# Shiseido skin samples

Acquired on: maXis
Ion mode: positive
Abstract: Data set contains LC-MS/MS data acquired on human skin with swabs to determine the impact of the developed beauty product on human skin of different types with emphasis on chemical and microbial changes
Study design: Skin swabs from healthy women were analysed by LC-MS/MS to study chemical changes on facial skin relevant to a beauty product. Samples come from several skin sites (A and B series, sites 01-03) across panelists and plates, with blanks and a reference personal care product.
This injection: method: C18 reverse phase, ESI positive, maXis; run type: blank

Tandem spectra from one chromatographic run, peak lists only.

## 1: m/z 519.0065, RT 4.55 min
Minor (0-15%): [151.0502 205.1183 261.1035 293.1789 320.2002 350.9685 363.2032 403.1650 441.1223 442.9771 455.2087]
Intermediate (15-50%): [257.1455 339.9363 451.0749 459.2749 463.1388 498.4951 501.3170 503.3348 516.2684]
Dominant (50-100%): [507.5052 517.3115]

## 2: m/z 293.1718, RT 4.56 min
Intermediate (15-50%): [99.0416 123.0415 133.0611 261.1006 269.1088 272.9241]
Dominant (50-100%): [144.0152 151.0087 153.0748 175.0264 183.0970 215.0463 220.0540 242.0704 243.0863 247.1586 259.1410 263.1220 266.9565 270.9254 291.1945 293.1743]

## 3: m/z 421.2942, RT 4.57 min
Minor (0-15%): [177.0935 189.1424 238.0491 247.1428 251.1198 265.1405 269.2359 275.1490 287.1313 310.0870 311.2019 337.1577 339.9094 363.2227 401.1960 403.2813 404.2822 409.4519 419.1941 419.2455 419.2736]
Dominant (50-100%): [421.2922]

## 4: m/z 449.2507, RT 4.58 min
Minor (0-15%): [125.0627 147.0813 163.0593 165.0254 181.0606 189.1261 203.0456 205.1318 223.0942 233.1108 259.1308 275.1295 300.8658 317.1733 335.1864 351.2129 363.1772 369.9072]
Intermediate (15-50%): [313.1627 447.2354 447.2620]
Dominant (50-100%): [449.2489]

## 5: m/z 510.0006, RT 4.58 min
Intermediate (15-50%): [131.0507 141.0880 149.0864 257.0659 283.0925 307.1296 359.1924 368.1367 375.1574 381.9566 391.2403 459.2261 479.1834 481.2039 490.3876 490.9932 498.4950 507.2923 507.3345]
Dominant (50-100%): [507.2619 507.5002 507.9969]

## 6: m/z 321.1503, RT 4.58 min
Intermediate (15-50%): [155.1075 175.1068 175.9333 176.8978 185.9798 196.9131 210.1019 235.1351 240.0582 241.0167 241.0625 245.0745 245.1049 245.1302 251.1334 254.8678 259.0749 299.8953 302.9544 312.1594]
Dominant (50-100%): [215.1178 319.1802]

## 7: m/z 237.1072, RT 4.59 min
Minor (0-15%): [175.1025 200.9404 209.1856]
Intermediate (15-50%): [99.0426 99.0801 123.1172 131.0018 147.1155 151.0998 174.1084 209.0219 209.1225 211.1289 211.7686 217.9403]
Dominant (50-100%): [149.0081 201.0795 204.0529 209.0510 215.1181 227.0640 228.1038]

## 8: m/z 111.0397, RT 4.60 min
Intermediate (15-50%): [82.0214 83.9718]
Dominant (50-100%): [88.0217 91.0267 96.0097 99.0146 100.0327]

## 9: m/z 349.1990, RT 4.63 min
Minor (0-15%): [165.0859 194.1029 199.0681 203.0634 223.1664 233.1606 234.0530 241.0778 248.9268 249.0768 249.1735 267.9208 288.8508 289.1443 302.1619 322.8839 347.1470 347.1851]
Intermediate (15-50%): [261.1519 313.1414 320.0949]
Dominant (50-100%): [349.1949]

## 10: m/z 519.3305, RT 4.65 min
Minor (0-15%): [95.0128 183.1061 223.1403 248.9181 254.0947 259.1715 342.8934 353.0647 375.2193 399.1905 411.9414 417.2769 431.3376 454.9393 473.2217 498.4998 501.3138 516.2912 516.4987]
Intermediate (15-50%): [507.4976 517.3104]
Dominant (50-100%): [519.3265]

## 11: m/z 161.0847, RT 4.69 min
Intermediate (15-50%): [84.9658 130.9642 141.9560 142.0835 143.0733 156.0326]
Dominant (50-100%): [125.9902 129.0673 144.0034 150.0766]

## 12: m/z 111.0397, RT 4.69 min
Minor (0-15%): [92.0790 92.9390]
Intermediate (15-50%): [79.0195 90.9369 91.0260 97.0295]
Dominant (50-100%): [88.0232]

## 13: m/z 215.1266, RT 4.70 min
Minor (0-15%): [106.0597 123.0595 146.0344 174.0401 191.9380 195.9634]
Intermediate (15-50%): [104.0469 154.9566 176.0923 192.0689 207.0715 211.1288]
Dominant (50-100%): [105.0561]

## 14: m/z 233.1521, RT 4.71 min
Minor (0-15%): [95.0464 105.0535 131.0051 137.0566 165.0461 173.9370 175.9380 177.1314 201.0541 204.1106 210.1007 222.0972]
Dominant (50-100%): [233.1521]

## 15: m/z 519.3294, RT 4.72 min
Minor (0-15%): [177.0543 195.0920 203.1442 236.1213 243.0513 260.9233 295.1876 309.1595 324.1111 348.9867 408.7857 462.2903 480.4782 488.3107 498.4962 503.3348 507.5040 516.5103 517.3680]
Intermediate (15-50%): [517.2800 517.3113]
Dominant (50-100%): [519.3294]

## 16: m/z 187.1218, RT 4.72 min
Minor (0-15%): [170.9576]
Intermediate (15-50%): [112.0713 128.9837 134.9348 135.9769 150.0848 178.9967]
Dominant (50-100%): [187.1197]

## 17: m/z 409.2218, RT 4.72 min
Minor (0-15%): [109.1029 145.1814 151.0723 153.0260 242.0425 247.1251 251.1286 277.1094 293.0675 296.1034 299.9049 308.9085 336.3048 341.1504 346.2392 346.9925 388.9989 393.1628 396.1261 407.1606]
Intermediate (15-50%): [407.2392]
Dominant (50-100%): [409.2229]

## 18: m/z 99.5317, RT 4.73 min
Minor (0-15%): [80.9898 87.9924 91.0240 97.0290]
Intermediate (15-50%): [79.0175]
Dominant (50-100%): [88.0242]

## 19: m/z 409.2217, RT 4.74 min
Minor (0-15%): [119.0845 181.0831 198.1104 222.1114 234.0914 237.1104 241.9428 246.0723 247.0861 250.0995 281.1016 289.1115 289.2201 291.0670 313.1387 333.8528 348.8682 361.2358 364.1789 407.1965]
Intermediate (15-50%): [407.2380]
Dominant (50-100%): [409.2207]

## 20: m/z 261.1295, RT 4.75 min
Minor (0-15%): [98.0595 139.0717 160.0799 167.1041 185.0611 191.0206 193.1007 201.9065 202.9631 210.1098 211.0705 212.9196 226.0519 227.0593 229.0328 232.0603 235.0508 251.0489 251.0978 252.1198 259.1108]
Dominant (50-100%): [261.1300]

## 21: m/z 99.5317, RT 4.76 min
Minor (0-15%): [86.9995 96.0096 96.9597]
Intermediate (15-50%): [79.0166 97.0262]
Dominant (50-100%): [88.0231]

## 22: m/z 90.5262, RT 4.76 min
Intermediate (15-50%): [79.0177 79.5188 81.5255 90.5258]
Dominant (50-100%): [88.0218]

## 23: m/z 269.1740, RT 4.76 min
Minor (0-15%): [93.0719 132.0289 137.0608 163.1154 177.0876 194.9535 211.9929 215.1416 219.1759 224.1315 229.0696 240.0978 241.1111 252.1403 260.1435 261.0934 264.9285]
Intermediate (15-50%): [234.9524 237.1218 259.1452]
Dominant (50-100%): [223.1296 269.1716]

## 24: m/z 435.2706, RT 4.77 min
Minor (0-15%): [123.0419 123.0798 139.1125 165.1418 174.0409 175.1143 225.0807 255.0854 262.1413 265.1154 293.1698 295.0902 315.1914 327.7869 334.2036 335.1793 359.1720 403.2452 405.8284]
Intermediate (15-50%): [433.2140 433.2566]
Dominant (50-100%): [435.2737]

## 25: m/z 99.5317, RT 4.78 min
Minor (0-15%): [87.9266 96.9582 97.0079]
Intermediate (15-50%): [79.0171 87.0038]
Dominant (50-100%): [88.0229 97.0294]

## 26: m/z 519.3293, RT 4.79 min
Minor (0-15%): [120.0894 167.1060 251.1281 257.0968 278.1202 291.1615 293.1595 325.1600 342.9312 369.1535 375.2075 401.2280 404.4821 454.9471 459.2737 461.2402 471.2343 498.5050 517.2707 517.3122]
Intermediate (15-50%): [507.4920]
Dominant (50-100%): [519.3292]

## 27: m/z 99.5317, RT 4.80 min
Minor (0-15%): [80.9923 82.0188 97.0102]
Intermediate (15-50%): [79.0182]
Dominant (50-100%): [88.0237 97.0283]

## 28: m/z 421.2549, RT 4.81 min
Minor (0-15%): [127.1103 144.1082 149.1306 173.0619 183.1016 203.1306 217.1202 232.9796 236.1395 245.0743 288.8976 291.1710 293.1588 309.1371 358.1653 361.2048 386.1498 390.8866 400.1055 419.1937]
Intermediate (15-50%): [419.2793]
Dominant (50-100%): [421.2557]

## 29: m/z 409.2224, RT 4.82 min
Minor (0-15%): [209.1240]
Intermediate (15-50%): [93.0715 181.0791 183.0879 207.1364 208.0746 221.1265 222.1087 223.1321 229.0868 235.1548 241.9397 249.1527 263.0802 265.1260 290.1828 388.8890 390.8892 406.1687 407.1994]
Dominant (50-100%): [407.2409 409.2164]

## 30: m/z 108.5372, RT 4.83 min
Minor (0-15%): [86.0081 90.9446 100.0330]
Intermediate (15-50%): [79.0186 87.0080 95.0333]
Dominant (50-100%): [88.0235]

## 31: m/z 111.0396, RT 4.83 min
Minor (0-15%): [98.8597]
Intermediate (15-50%): [79.0208 88.0246 89.0263]
Dominant (50-100%): [74.9730 87.0068 97.0292]

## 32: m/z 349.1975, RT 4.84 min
Intermediate (15-50%): [121.1084 162.9900 177.0667 189.1759 207.1002 224.9299 225.0642 225.1877 230.9292 232.8544 236.1118 256.0927 262.0457 271.1242 313.2409 317.9004 321.1106 338.1931 339.1581 347.6776]
Dominant (50-100%): [347.1797 349.1978]

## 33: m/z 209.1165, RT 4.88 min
Minor (0-15%): [162.0214 187.9314 187.9469]
Intermediate (15-50%): [105.0280 111.0812 116.9872 128.0552 139.0582 149.0122 149.0846 150.0632 164.0832 174.9925 177.0516 200.9517 203.9726 206.0371]
Dominant (50-100%): [198.1035 209.1147]

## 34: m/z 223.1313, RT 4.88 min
Minor (0-15%): [159.9665 191.9386 196.1854 203.0631 204.0178]
Intermediate (15-50%): [141.9557 148.9934 177.9741 180.1148 193.0958 195.0007 200.9456]
Dominant (50-100%): [223.1312]

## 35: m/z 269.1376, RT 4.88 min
Dominant (50-100%): [103.0040 123.1138 130.0475 133.0396 134.0756 155.0495 171.1207 181.1218 202.0888 203.9116 205.1622 208.0957 222.9274 225.0445 229.0754 232.9211 249.0807 249.1290 252.9765 260.1169 260.1551 267.1593]

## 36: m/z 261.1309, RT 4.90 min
Minor (0-15%): [163.8796]
Intermediate (15-50%): [130.9900 177.0116 224.0995 243.0865 254.0390]
Dominant (50-100%): [138.1035 159.1173 161.0750 168.0683 172.0777 185.0535 197.0585 198.0782 201.1134 204.0907 235.0873 236.9468 242.9132 243.0557 243.1543 252.0943]

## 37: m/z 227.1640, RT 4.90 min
Minor (0-15%): [123.0826 151.1609 183.9537 184.9718 187.0195 190.0453 205.2579 209.1213 209.9484 211.0606]
Intermediate (15-50%): [130.0513 135.1138 144.9942 192.9594 199.0260 217.0976 218.1253]
Dominant (50-100%): [227.1619]

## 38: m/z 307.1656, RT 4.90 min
Intermediate (15-50%): [125.0592 147.0844 172.0805 195.1007 200.8948 218.1040 221.1088 227.0589 232.1099 235.0528 245.0800 247.1103 265.0712 287.0718 289.1602 291.1033 297.1193 297.9145]
Dominant (50-100%): [263.0774 298.1592 305.1557 305.1794]

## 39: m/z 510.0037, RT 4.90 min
Intermediate (15-50%): [100.0817 107.0472 179.1052 211.0608 247.0737 298.1062 300.1439 312.9669 344.0629 363.2268 419.1728 435.0021 451.4877 459.0721 478.1912 497.7703 498.4977 507.2729 508.3068 508.3537]
Dominant (50-100%): [507.3368 507.4968]

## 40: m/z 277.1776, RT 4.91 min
Minor (0-15%): [109.0999 119.0839 139.0391 164.0967 168.0736 179.1251 183.1849 189.0774 203.1002 203.1764 206.8752 206.9824 236.1636 248.9491 249.0574 255.0669 267.0929 275.1941]
Intermediate (15-50%): [221.9284 230.9261 266.9500]
Dominant (50-100%): [277.1765]

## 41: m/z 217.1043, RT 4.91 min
Minor (0-15%): [123.0840 128.1409 182.0894 200.1639 213.2066 215.0316]
Intermediate (15-50%): [99.0862 170.9537 192.9814 193.0406 199.0282 201.1463]
Dominant (50-100%): [217.1042]

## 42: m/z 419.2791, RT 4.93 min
Minor (0-15%): [143.0850 165.0186 176.0747 196.0926 238.1604 249.1878 261.1066 284.1475 284.8562 330.6581 341.1289 341.8806 348.6927 368.3931 371.1870 379.3252 390.8922 401.2639 402.1840 403.2409]
Intermediate (15-50%): [417.2518]
Dominant (50-100%): [419.2809]

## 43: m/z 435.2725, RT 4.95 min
Minor (0-15%): [107.0820 163.0744 226.8952 227.1370 255.0547 282.0196 283.8888 294.0301 311.0706 320.8836 324.1605 369.2192 377.1595 377.2369 382.2071 416.0872 423.1924 425.7618 429.2038 433.1872]
Intermediate (15-50%): [433.2552]
Dominant (50-100%): [435.2711]

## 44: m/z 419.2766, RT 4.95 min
Minor (0-15%): [139.1116 187.1135 201.0882 221.0708 241.1010 252.8693 254.1161 256.0958 260.0986 275.1123 303.0006 319.1381 331.1721 331.2303 334.1535 347.2068 358.2072 401.2714 410.8662]
Intermediate (15-50%): [417.2213 417.2571]
Dominant (50-100%): [419.2778]

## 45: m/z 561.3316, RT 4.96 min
Minor (0-15%): [125.0962]
Intermediate (15-50%): [175.0969 177.0560 189.1164 213.1096 335.1833 355.2071 373.2237 374.1711 387.2326 401.2150 450.3288 498.7972 525.3077 540.2857 543.3140 544.3126 544.3495 545.3077 558.3102]
Dominant (50-100%): [559.3271 561.3353]

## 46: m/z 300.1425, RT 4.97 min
Intermediate (15-50%): [116.9874 149.0150 156.8895 172.1058 181.0580 195.0330 213.0500 223.0659 235.8948 259.0762 263.0777 268.1112 272.1771 280.9044 281.0969 286.1582 291.1380 292.1186]
Dominant (50-100%): [107.0481 231.0543 245.0693 300.1409]

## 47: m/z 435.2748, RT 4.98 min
Minor (0-15%): [105.1101 175.0721 181.0598 197.1149 210.0562 233.1000 241.1133 304.9678 308.1047 311.9086 312.8491 314.8550 318.1674 349.9004 374.1320 386.8784 407.2048 410.1026 431.1452]
Intermediate (15-50%): [433.2133]
Dominant (50-100%): [433.2544 435.2692]

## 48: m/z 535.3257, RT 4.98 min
Minor (0-15%): [182.1245 202.0961 215.0529 227.1253 235.1154 237.1632 265.1389 271.0616 329.1227 333.2279 335.2257 419.2271 428.1538 437.8492 475.1598 503.2215 519.3426 533.2587]
Intermediate (15-50%): [393.2180 533.3855]
Dominant (50-100%): [533.3148 535.3215]

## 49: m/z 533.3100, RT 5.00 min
Minor (0-15%): [133.0643 183.1035 195.0992 198.1284 247.0889 251.1242 318.1749 333.2059 366.8669 367.1814 387.2097 419.8535 435.8543 507.5045 510.1411 515.1123 530.3200]
Intermediate (15-50%): [253.1344 419.2366 443.2838 531.2956]
Dominant (50-100%): [533.3104]

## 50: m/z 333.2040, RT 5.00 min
Minor (0-15%): [105.0761 107.0519 123.0464 149.1120 211.0281 222.0838 225.1136 239.0977 241.9393 243.0549 243.0950 255.1414 258.0961 283.1538 311.0850 315.1430 320.1332 326.1677 327.1612]
Intermediate (15-50%): [263.0842 331.1888]
Dominant (50-100%): [333.2041]

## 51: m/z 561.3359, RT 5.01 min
Minor (0-15%): [141.0933 143.0697 161.0958 165.0528 271.1405 287.0616 290.9103 311.2335 354.1511 423.1719 425.1602 428.8350 437.7208 469.3276 516.2902 543.2990 545.3157 559.2742]
Intermediate (15-50%): [207.1002 419.2567]
Dominant (50-100%): [559.3203 561.3424]

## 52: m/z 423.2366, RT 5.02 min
Minor (0-15%): [83.0366 167.1118 193.0793 204.0590 207.1405 217.0730 228.0732 240.1057 243.0813 251.1256 261.1108 263.0742 333.1492 352.0464 357.8602 358.1561 363.2166 405.2371 407.2030 413.2162]
Intermediate (15-50%): [421.2581]
Dominant (50-100%): [423.2347]

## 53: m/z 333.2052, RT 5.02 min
Minor (0-15%): [95.0861 117.9985 123.0423 209.0495 211.0630 215.1459 221.0819 226.0773 229.0760 235.1159 246.0720 259.1237 260.1355 281.0890 292.9318 310.1763 313.1458 316.9147 326.1765 326.9186]
Intermediate (15-50%): [231.0547]
Dominant (50-100%): [333.2007]

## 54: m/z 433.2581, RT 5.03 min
Minor (0-15%): [145.1011 232.1221 233.1074 278.1182 332.8484]
Intermediate (15-50%): [163.0727 165.0866 167.1138 195.1108 208.9799 214.9905 241.0875 267.9195 283.0707 319.1130 336.1551 398.8519 408.7894 415.2460 431.2854 431.3432]
Dominant (50-100%): [431.2433]

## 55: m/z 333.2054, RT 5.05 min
Intermediate (15-50%): [95.0578 147.0795 158.0585 165.0659 177.0894 185.0834 187.0626 205.0387 209.0450 215.0665 239.1324 263.0797 302.0647 304.1102 305.1709 307.1642 314.1455 315.1710 316.1609 325.1827 331.1798]
Dominant (50-100%): [333.2053]

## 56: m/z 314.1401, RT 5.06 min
Intermediate (15-50%): [147.0703 149.0589 189.1109 193.0468 207.1177 209.1109 211.0272 221.0656 227.0592 231.0539 235.0796 236.0965 236.2246 253.1035 258.8931 264.0976 268.1110 312.1358]
Dominant (50-100%): [245.0660 263.0793 294.9170 314.1431]

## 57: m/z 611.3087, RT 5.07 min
Minor (0-15%): [192.0911 227.0561 271.0988 306.1300 307.1927 323.2185 341.1236 369.1763 373.1616 467.2613 488.8107 511.2183 609.3215 609.7989]
Intermediate (15-50%): [267.1223 339.1435 344.8289 361.8404 505.3384 608.3804 609.3665]
Dominant (50-100%): [611.3082]

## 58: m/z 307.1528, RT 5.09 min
Intermediate (15-50%): [125.0953 135.0807 137.0788 139.0698 175.0333 180.0682 190.0972 191.1425 195.8692 200.0729 209.1525 219.0903 229.1067 247.0831 277.1489 287.0786 288.0894 290.8918 296.0770 299.8977]
Dominant (50-100%): [305.1673 307.1518]

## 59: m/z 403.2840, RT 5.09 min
Minor (0-15%): [93.0745 97.1024 105.0638 111.0395 139.0400 190.1609 212.0962 245.0731 255.1211 267.0639 283.0757 302.1782 320.1439 334.6772 353.1327 374.8517 380.7189 393.9191 395.1776 401.2305]
Intermediate (15-50%): [345.2390]
Dominant (50-100%): [403.2800]

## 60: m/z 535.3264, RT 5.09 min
Minor (0-15%): [159.1044 177.0511 180.0733 215.0542 291.0918 291.1463 308.1653 319.1855 360.6513 373.2090 393.2283 401.2061 468.8352 501.2773 527.1600 532.2960 533.3690]
Intermediate (15-50%): [277.1740 419.2482 533.2230]
Dominant (50-100%): [533.3053 535.3229]
